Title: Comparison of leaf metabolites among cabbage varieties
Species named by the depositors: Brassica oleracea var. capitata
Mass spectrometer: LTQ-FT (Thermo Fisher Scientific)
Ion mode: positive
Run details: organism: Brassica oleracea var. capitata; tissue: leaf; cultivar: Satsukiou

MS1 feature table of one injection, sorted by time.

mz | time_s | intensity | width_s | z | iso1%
266.232 | 1436 | 4.8e4 | 99 | - | -
531.170 | 1444 | 1.0e5 | 10 | - | -
236.184 | 1444 | 6.8e4 | 16 | - | -
772.266 | 1444 | 5.9e4 | 10 | 1 | 31
377.041 | 1447 | 9.4e4 | 711 | - | -
380.032 | 1452 | 1.4e5 | 53 | - | -
457.206 | 1454 | 9.7e4 | 6 | - | -
236.184 | 1463 | 7.3e4 | 36 | - | -
501.093 | 1472 | 6.3e4 | 9 | - | -
236.184 | 1487 | 7.5e4 | 27 | - | -
526.142 | 1499 | 5.3e4 | 9 | - | -
235.180 | 1506 | 3.4e5 | 43 | - | -
737.228 | 1512 | 7.1e5 | 9 | 1 | 43
978.323 | 1512 | 1.8e5 | 11 | 1 | 52
737.193 | 1512 | 1.1e5 | 9 | 1 | 35
236.184 | 1512 | 7.9e4 | 18 | - | -
619.276 | 1526 | 8.5e4 | 12 | 1 | 33
469.353 | 1526 | 6.1e4 | 143 | 1 | 48
235.180 | 1528 | 3.4e5 | 18 | - | -
707.218 | 1533 | 4.8e5 | 11 | 1 | 33
948.314 | 1533 | 1.3e5 | 11 | 1 | 50
707.186 | 1533 | 6.4e4 | 11 | 1 | 31
235.180 | 1537 | 3.6e5 | 9 | - | -
737.228 | 1537 | 8.3e4 | 18 | 1 | 43
810.917 | 1555 | 2.0e5 | 1683 | - | -
707.217 | 1555 | 8.5e4 | 16 | - | -
235.180 | 1564 | 3.7e5 | 52 | - | -
810.372 | 1572 | 4.8e4 | 1493 | - | -
235.180 | 1599 | 3.7e5 | 28 | 1 | 22
737.228 | 1601 | 5.3e4 | 12 | - | -
236.184 | 1610 | 8.1e4 | 44 | - | -
540.946 | 1617 | 6.3e4 | 260 | - | -
235.180 | 1638 | 3.7e5 | 20 | - | -
469.353 | 1638 | 6.4e4 | 41 | - | -
380.032 | 1640 | 1.6e5 | 232 | - | -
236.184 | 1644 | 7.9e4 | 19 | - | -
378.039 | 1658 | 5.2e4 | 64 | - | -
236.184 | 1668 | 7.7e4 | 20 | - | -
236.184 | 1677 | 8.2e4 | 18 | - | -
236.184 | 1688 | 8.6e4 | 20 | - | -
469.353 | 1695 | 5.2e4 | 22 | - | -
469.353 | 1705 | 5.1e4 | 10 | - | -
376.029 | 1711 | 8.6e4 | 860 | - | -
235.180 | 1727 | 3.8e5 | 51 | 1 | 23
380.032 | 1727 | 1.6e5 | 55 | - | -
469.353 | 1727 | 6.1e4 | 23 | - | -
378.039 | 1729 | 5.1e4 | 87 | - | -
235.180 | 1734 | 3.8e5 | 27 | 1 | 23
810.415 | 1754 | 2.5e5 | 1612 | - | -
236.184 | 1760 | 7.9e4 | 27 | - | -
380.032 | 1764 | 1.6e5 | 53 | - | -
469.353 | 1764 | 5.8e4 | 55 | - | -
235.180 | 1768 | 3.9e5 | 22 | - | -
379.038 | 1768 | 7.9e4 | 424 | - | -
378.039 | 1768 | 5.2e4 | 91 | - | -
376.042 | 1770 | 5.3e4 | 623 | - | -
609.256 | 1782 | 8.8e4 | 1523 | - | -
609.269 | 1782 | 5.5e4 | 958 | - | -
235.180 | 1793 | 3.7e5 | 16 | - | -
235.180 | 1807 | 4.0e5 | 25 | 1 | 21
235.180 | 1832 | 3.8e5 | 16 | - | -
235.176 | 1832 | 6.4e4 | 23 | - | -
469.353 | 1837 | 6.1e4 | 96 | - | -
810.398 | 1839 | 6.1e4 | 499 | - | -
235.180 | 1850 | 3.9e5 | 26 | 1 | 22
380.032 | 1856 | 1.7e5 | 64 | 1 | 22
811.418 | 1869 | 1.0e5 | 1502 | - | -
236.184 | 1871 | 8.5e4 | 19 | - | -
378.031 | 1881 | 9.1e4 | 1519 | - | -
378.039 | 1887 | 5.3e4 | 31 | - | -
236.184 | 1893 | 8.9e4 | 73 | - | -
235.180 | 1925 | 3.9e5 | 19 | - | -
235.180 | 1936 | 4.2e5 | 17 | - | -
380.032 | 1936 | 1.7e5 | 111 | 1 | 18
378.039 | 1936 | 5.7e4 | 179 | - | -
236.184 | 1942 | 9.0e4 | 13 | - | -
235.180 | 1966 | 4.1e5 | 19 | 1 | 23
379.038 | 1966 | 8.4e4 | 264 | - | -
469.353 | 1972 | 7.0e4 | 125 | - | -
236.184 | 1989 | 8.4e4 | 21 | - | -
235.180 | 1996 | 4.0e5 | 21 | - | -
235.180 | 2012 | 3.9e5 | 19 | - | -
235.180 | 2021 | 4.0e5 | 14 | 1 | 25
316.284 | 2027 | 1.6e5 | 8 | 1 | 13
236.184 | 2027 | 8.2e4 | 12 | - | -
810.900 | 2043 | 5.0e4 | 403 | - | -
380.032 | 2052 | 1.6e5 | 75 | - | -
236.184 | 2058 | 8.2e4 | 8 | - | -
235.180 | 2064 | 4.3e5 | 17 | - | -
236.184 | 2071 | 9.1e4 | 42 | - | -
380.032 | 2077 | 1.6e5 | 17 | - | -
609.291 | 2079 | 5.0e4 | 845 | - | -
378.039 | 2083 | 5.3e4 | 54 | - | -
235.180 | 2094 | 4.3e5 | 47 | - | -
318.300 | 2100 | 2.2e5 | 10 | 1 | 20
236.184 | 2104 | 9.4e4 | 31 | - | -
1120.728 | 2126 | 5.9e4 | 653 | - | -
379.038 | 2133 | 8.5e4 | 64 | - | -
235.180 | 2135 | 4.5e5 | 42 | - | -
611.287 | 2143 | 5.2e4 | 1324 | - | -
236.184 | 2146 | 9.5e4 | 44 | - | -
1118.721 | 2148 | 2.3e5 | 812 | 1 | 67
469.353 | 2148 | 8.1e4 | 197 | - | -
677.374 | 2156 | 1.8e5 | 10 | 1 | 32
694.400 | 2156 | 1.6e5 | 12 | 1 | 33
379.038 | 2158 | 8.7e4 | 50 | - | -
236.184 | 2162 | 9.6e4 | 56 | - | -
235.180 | 2164 | 4.5e5 | 19 | 1 | 19
404.205 | 2181 | 5.5e4 | 10 | - | -
235.180 | 2185 | 4.3e5 | 22 | - | -
380.032 | 2185 | 1.7e5 | 130 | - | -
387.180 | 2185 | 1.4e5 | 8 | - | -
376.042 | 2185 | 4.9e4 | 41 | - | -
404.206 | 2187 | 1.8e5 | 9 | - | -
504.259 | 2187 | 7.3e4 | 15 | 1 | 30
762.211 | 2187 | 6.7e4 | 11 | - | -
266.232 | 2189 | 1.9e5 | 21 | 1 | 12
249.206 | 2189 | 5.6e4 | 19 | - | -
504.316 | 2194 | 7.4e4 | 9 | - | -
253.078 | 2198 | 8.2e4 | 14 | - | -
253.085 | 2199 | 6.3e6 | 9 | 1 | 2
253.081 | 2199 | 1.1e6 | 9 | 1 | 19
254.089 | 2199 | 1.0e6 | 12 | 1 | 6
505.148 | 2199 | 1.0e5 | 12 | 1 | 45
379.038 | 2199 | 7.1e4 | 16 | - | -
861.358 | 2199 | 6.1e4 | 14 | 1 | 51
253.084 | 2201 | 1.7e6 | 14 | 1 | 12
505.164 | 2201 | 1.2e6 | 12 | 1 | 40
253.089 | 2201 | 2.2e5 | 12 | 1 | 12
726.359 | 2201 | 1.7e5 | 235 | 1 | 39
254.085 | 2201 | 1.5e5 | 12 | 1 | 22
294.112 | 2201 | 6.4e4 | 9 | - | -
235.180 | 2212 | 4.3e5 | 14 | - | -
518.324 | 2215 | 6.5e4 | 11 | - | -
380.032 | 2223 | 1.7e5 | 13 | 1 | 19
236.184 | 2223 | 9.8e4 | 27 | - | -
380.032 | 2229 | 1.8e5 | 12 | - | -
235.180 | 2231 | 4.5e5 | 21 | - | -
376.042 | 2233 | 5.4e4 | 25 | - | -
540.612 | 2236 | 1.2e5 | 1170 | - | -
469.353 | 2238 | 8.2e4 | 87 | - | -
1120.729 | 2238 | 6.2e4 | 689 | - | -
380.032 | 2242 | 1.8e5 | 10 | - | -
235.180 | 2244 | 4.3e5 | 16 | - | -
518.324 | 2250 | 7.9e4 | 10 | 1 | 20
380.032 | 2254 | 1.8e5 | 25 | 1 | 18
379.038 | 2254 | 8.4e4 | 54 | - | -
540.946 | 2260 | 8.2e4 | 680 | - | -
235.180 | 2273 | 4.6e5 | 25 | 1 | 20
376.043 | 2273 | 5.3e4 | 21 | - | -
236.184 | 2275 | 1.2e5 | 27 | - | -
378.039 | 2281 | 5.8e4 | 10 | - | -
235.180 | 2289 | 4.7e5 | 23 | 1 | 6
235.180 | 2306 | 4.6e5 | 14 | - | -
379.038 | 2306 | 8.7e4 | 64 | - | -
1119.726 | 2312 | 1.6e5 | 920 | - | -
235.180 | 2316 | 4.8e5 | 12 | - | -
380.032 | 2318 | 1.8e5 | 8 | - | -
235.180 | 2330 | 4.8e5 | 15 | 1 | 22
235.176 | 2332 | 7.4e4 | 25 | - | -
235.180 | 2345 | 4.7e5 | 10 | - | -
380.032 | 2353 | 1.8e5 | 37 | - | -
236.184 | 2362 | 1.0e5 | 13 | - | -
378.035 | 2364 | 6.4e5 | 1394 | 1 | 14
377.041 | 2368 | 1.2e5 | 858 | 1 | 9
235.180 | 2370 | 5.1e5 | 63 | 1 | 22
376.042 | 2370 | 6.3e4 | 110 | - | -
379.038 | 2387 | 8.3e4 | 34 | - | -
810.399 | 2387 | 5.3e4 | 50 | - | -
380.032 | 2395 | 1.8e5 | 30 | - | -
236.184 | 2400 | 1.1e5 | 53 | - | -
380.032 | 2406 | 2.0e5 | 27 | 1 | 20
432.238 | 2426 | 4.7e5 | 8 | 1 | 22
846.443 | 2428 | 1.1e5 | 9 | 1 | 49
1023.485 | 2428 | 6.9e4 | 13 | 1 | 66
649.385 | 2428 | 5.5e4 | 11 | 1 | 35
415.211 | 2430 | 2.9e5 | 11 | 1 | 18
532.290 | 2430 | 1.7e5 | 16 | 1 | 31
790.242 | 2430 | 1.1e5 | 13 | 1 | 49
380.032 | 2432 | 1.7e5 | 12 | - | -
378.035 | 2434 | 5.9e5 | 16 | - | -
378.035 | 2450 | 6.4e5 | 74 | - | -
235.180 | 2450 | 5.0e5 | 50 | 1 | 25
380.032 | 2450 | 1.8e5 | 20 | 1 | 21
236.184 | 2452 | 1.1e5 | 30 | - | -
376.043 | 2452 | 6.6e4 | 98 | - | -
338.341 | 2466 | 6.3e4 | 38 | - | -
380.032 | 2468 | 1.9e5 | 34 | - | -
236.184 | 2474 | 1.2e5 | 30 | - | -
454.293 | 2476 | 6.0e4 | 10 | 1 | 40
236.184 | 2478 | 1.1e5 | 18 | - | -
377.041 | 2480 | 1.3e5 | 40 | - | -
338.341 | 2480 | 6.0e4 | 28 | - | -
779.542 | 2498 | 1.1e5 | 150 | 1 | 28
380.032 | 2502 | 1.9e5 | 14 | - | -
377.041 | 2502 | 1.2e5 | 32 | - | -
235.180 | 2506 | 5.1e5 | 48 | 1 | 22
778.539 | 2506 | 2.1e5 | 148 | - | -
496.340 | 2508 | 9.0e4 | 14 | 1 | 25
338.342 | 2508 | 5.2e4 | 18 | - | -
